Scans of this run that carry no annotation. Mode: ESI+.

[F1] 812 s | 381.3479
strong (>30%): 176.9698 251.2020 277.2178 283.2285 309.2442 379.2477
medium (5-30%): 291.2335

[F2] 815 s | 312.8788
strong (>30%): 176.9698 279.1971 279.2334 311.2429

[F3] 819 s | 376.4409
strong (>30%): 203.1290
medium (5-30%): 185.1183 189.1133 204.1323 301.1429 313.2368 327.1951 327.2549 345.2292 359.2450
weak (<5%): 153.0919 157.1233 171.1026 186.1217 263.2386 269.2104 279.2335 291.2548 307.2288 313.2755 327.2186 337.2161 339.2549 343.2243 346.2325 347.2215 353.2687 357.2661

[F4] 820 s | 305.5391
strong (>30%): 203.1290 273.1865
medium (5-30%): 151.0974 161.0971 227.1808 237.1652 245.1915 255.1759 274.1899
weak (<5%): 157.1021 159.1178 171.1178 175.1127 176.9697 177.0921 213.1651 303.1949

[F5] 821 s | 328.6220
strong (>30%): 151.0763 153.1283 176.9698 217.1963 259.2071 277.2179 309.2442
medium (5-30%): 161.1335 175.1492 203.1290 231.2122 297.2076

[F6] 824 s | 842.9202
strong (>30%): 483.3705 501.3817 502.3851 663.4352
medium (5-30%): 167.1282 245.1398 313.2756 484.3739 664.4387
weak (<5%): 161.1244 221.1467 279.2336 308.2815 327.2550 485.3772 503.3881 663.4135 663.4570 665.4416 825.4892

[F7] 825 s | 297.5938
strong (>30%): 183.1391
medium (5-30%): 169.1233 169.1597 184.1424 207.1756 239.2020 251.2385 267.1971 279.2335
weak (<5%): 149.1744 161.1334 165.1284 176.9698 243.2122 245.2279 247.1708 249.1865 261.2228 265.1817 280.2368

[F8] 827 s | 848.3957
strong (>30%): 282.8274 423.7375 424.2390 838.5505
medium (5-30%): 176.9698 211.8696 283.1616 653.4210

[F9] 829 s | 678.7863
strong (>30%): 481.3551 482.3585
medium (5-30%): 245.1398 297.2443 311.2599 499.3660 500.3693
weak (<5%): 227.1292 246.1432 312.2633 327.2550 483.3617

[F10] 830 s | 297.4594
strong (>30%): 183.1391 261.2229 279.2335
medium (5-30%): 149.0970 149.1334 153.1283 159.1178 161.1334 163.1127 167.1077 169.1597 173.1335 177.1284 181.1234 184.1424 187.1493 219.2121 233.2278 243.2122 244.2156 245.1399 246.1432 251.2384 262.2262 280.2369
weak (<5%): 153.0919 163.1491 165.1284

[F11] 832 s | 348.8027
strong (>30%): 347.2213
medium (5-30%): 209.1161 223.1318 279.2334
weak (<5%): 187.1340 201.1496 347.2577

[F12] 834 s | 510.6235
strong (>30%): 313.2756 331.2863 475.3293
medium (5-30%): 314.2789 332.2897 476.3327
weak (<5%): 224.2022

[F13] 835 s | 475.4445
strong (>30%): 313.2755
medium (5-30%): 314.2788 332.2896
weak (<5%): 183.0663 201.0770 239.2383 277.1483 331.2862 455.3757 457.3186

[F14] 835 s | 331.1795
strong (>30%): 313.2756
medium (5-30%): 173.1182 279.2334 314.2790
weak (<5%): 176.9698 239.2383 243.2121 257.2492 261.2228 280.2369

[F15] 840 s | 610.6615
strong (>30%): 355.0720 415.3092
medium (5-30%): 299.0635 305.0947 309.2806 356.0713 356.0764 357.0687 371.1034 608.4764
weak (<5%): 204.0628 239.0964 306.0934 309.2441 310.2838 358.0679 372.1024 373.0829 591.4496

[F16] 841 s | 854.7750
strong (>30%): 495.3708 513.3814 514.3848
medium (5-30%): 171.1281 259.1555 311.2599 496.3741 515.3879 675.4351
weak (<5%): 165.1245 513.3613 513.4014 676.4392

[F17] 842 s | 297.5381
strong (>30%): 149.1744 249.1865 251.2021 264.1974 295.1897
medium (5-30%): 176.9698

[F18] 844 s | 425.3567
strong (>30%): 313.2757 325.2393 327.2550 329.1614 365.1956
medium (5-30%): 176.9696 263.2386 267.2335 271.2283 273.2076 283.2285 295.1898 299.2597 313.2710 315.2548 337.2370 339.2527 341.2707 347.2215 349.2370 355.2500 361.2370 363.2526 379.2478 392.3181 395.2792 404.2382 423.2747

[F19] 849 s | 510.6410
strong (>30%): 313.2758 331.2865
medium (5-30%): 314.2790 332.2899
weak (<5%): 475.3295

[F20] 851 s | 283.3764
strong (>30%): 215.1807 233.1914 251.2021
medium (5-30%): 155.1076 191.1806 205.1963 216.1841 234.1948 252.2055
weak (<5%): 149.0970 149.1334 151.1127 153.0919 159.1178 163.1127 167.1077 167.1441 173.1335 177.1285 181.1234 187.1493 189.1649 195.1391 206.1997 223.2070

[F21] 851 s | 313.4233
strong (>30%): 215.1807 233.1914 252.2054
medium (5-30%): 149.1334 153.0920 155.1076 159.1178 177.1285 187.1493 191.1806 205.1963 216.1841 233.1889 233.1939 283.2285
weak (<5%): 153.1283 163.1127 165.1284 167.1077 167.1441 181.1233 203.1290 206.1997 209.1548 223.2070 239.2385 251.2020 253.2088

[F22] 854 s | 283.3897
strong (>30%): 205.1963 215.1807 233.1914 251.2021
medium (5-30%): 149.0970 149.1334 153.0919 159.1178 163.1127 167.1077 173.1335 187.1493 191.1806 206.1997 216.1841 234.1948 252.2054
weak (<5%): 151.1127 155.1076 161.1335 163.1491 167.1441 175.1492 177.1285 181.1234 189.1649 195.1391 223.2070

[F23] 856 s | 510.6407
strong (>30%): 313.2756 331.2862
medium (5-30%): 202.1450 306.2138 314.2789 332.2896 401.2920 508.3357
weak (<5%): 307.2284 311.2599 325.2390 356.2451

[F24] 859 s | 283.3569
strong (>30%): 205.1963 215.1807 233.1914 251.2021 277.2179
medium (5-30%): 149.1334 159.1178 173.1335 176.9697 206.1997 271.2285 279.2336

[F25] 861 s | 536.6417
strong (>30%): 339.2913 357.3020
medium (5-30%): 247.2435 265.2542 283.2648 340.2947 358.3054
weak (<5%): 266.2576 284.2682 341.2984 359.3093 501.3451

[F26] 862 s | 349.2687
strong (>30%): 265.2542 339.2913
weak (<5%): 176.9698 347.2789

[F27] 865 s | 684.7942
strong (>30%): 228.1462 342.2180
medium (5-30%): 170.1186 171.1096 228.8152 231.1241 244.1559 313.2755 342.7196 662.4516 677.9341

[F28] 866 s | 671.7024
strong (>30%): 223.8022 228.1462 342.2185
medium (5-30%): 167.8516 171.1098 224.1366 231.1241 335.7019 336.2037
weak (<5%): 176.9697 472.3627 665.0938

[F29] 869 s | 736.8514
strong (>30%): 539.3972 540.4007 557.4081
medium (5-30%): 179.8002 301.1664 313.2756 541.4037 558.4116
weak (<5%): 180.1347 185.8038 269.6994 302.1698 314.2789 539.3751 539.4194 559.4144

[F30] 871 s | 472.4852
strong (>30%): 283.2284
medium (5-30%): 176.9699 251.2020 277.1483 277.2177 284.2318 285.2440

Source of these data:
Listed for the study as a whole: Synechococcus, environmental samples
Mass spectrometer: solariX
Preparation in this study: Solid-phase extraction of DOM (PPL), LC-MS/MS in positive mode on a solariX instrument.
Method: positive mode MS2, solariX
Material: marine dissolved organic matter extract
Dataset: DOM Interlab-LCMS 2021- Lab 023
Accession: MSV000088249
